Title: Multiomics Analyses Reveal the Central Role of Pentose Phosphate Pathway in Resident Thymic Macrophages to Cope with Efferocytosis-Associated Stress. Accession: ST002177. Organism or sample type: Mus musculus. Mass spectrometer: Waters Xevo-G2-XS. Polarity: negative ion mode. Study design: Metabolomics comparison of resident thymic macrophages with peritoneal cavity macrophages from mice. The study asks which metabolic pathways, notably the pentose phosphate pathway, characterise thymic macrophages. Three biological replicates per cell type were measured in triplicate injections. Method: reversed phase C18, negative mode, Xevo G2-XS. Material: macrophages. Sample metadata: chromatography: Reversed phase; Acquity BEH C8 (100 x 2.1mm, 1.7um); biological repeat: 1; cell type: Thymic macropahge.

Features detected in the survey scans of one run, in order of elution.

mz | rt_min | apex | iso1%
325.184 | 5.19 | 5.9e4 | -
265.147 | 5.21 | 1.4e5 | -
766.539 | 5.21 | 1.1e5 | -
821.533 | 5.24 | 8.9e5 | 37
883.532 | 5.28 | 7.4e5 | -
797.532 | 5.30 | 1.9e5 | -
885.550 | 5.36 | 5.2e6 | 53
747.517 | 5.41 | 5.2e5 | -
767.530 | 5.43 | 1.4e5 | -
764.553 | 5.48 | 9.4e4 | -
821.565 | 5.51 | 3.8e4 | -
819.550 | 5.51 | 3.4e4 | -
843.550 | 5.52 | 3.9e4 | -
847.581 | 5.52 | 3.2e4 | -
796.555 | 5.52 | 2.2e4 | -
845.564 | 5.61 | 1.5e4 | -
149.994 | 5.69 | 6.2e4 | -
293.178 | 5.78 | 3.0e4 | -
821.508 | 5.79 | 1.3e4 | -
146.966 | 5.84 | 1.1e4 | -
135.971 | 5.86 | 1.1e5 | -
266.150 | 5.86 | 1.3e4 | -
325.184 | 5.91 | 5.4e4 | -
311.168 | 5.91 | 3.9e4 | -
339.199 | 5.91 | 3.6e4 | -
297.151 | 5.91 | 7.9e3 | -
160.911 | 6.04 | 5.4e3 | -
178.842 | 6.17 | 2.7e4 | -
118.924 | 6.17 | 1.7e4 | -
134.895 | 6.17 | 1.7e4 | -
176.843 | 6.17 | 1.4e4 | -
116.929 | 6.17 | 1.1e4 | -
180.839 | 6.17 | 1.1e4 | -
795.589 | 6.24 | 1.9e5 | -
797.591 | 6.24 | 1.0e5 | -
135.971 | 6.31 | 1.3e4 | -
146.966 | 6.34 | 2.1e4 | -
255.232 | 6.37 | 3.0e3 | -
253.216 | 6.42 | 8.5e3 | -
180.840 | 6.47 | 2.9e3 | -
95.980 | 6.50 | 2.5e3 | -
96.978 | 6.62 | 2.1e3 | -
118.009 | 6.64 | 3.4e3 | -
250.947 | 6.72 | 4.6e3 | -
194.952 | 6.77 | 2.9e3 | -
162.960 | 7.00 | 2.4e3 | -
196.904 | 7.45 | 1.8e3 | -
272.883 | 7.47 | 1.9e3 | -
180.840 | 7.66 | 1.7e3 | -
96.977 | 7.66 | 1.5e3 | -
194.945 | 7.71 | 1.7e3 | -
146.966 | 7.85 | 2.0e3 | -
180.840 | 8.36 | 1.4e3 | -
196.905 | 8.41 | 1.3e3 | -
272.883 | 8.43 | 1.4e3 | -
194.951 | 8.56 | 1.4e3 | -
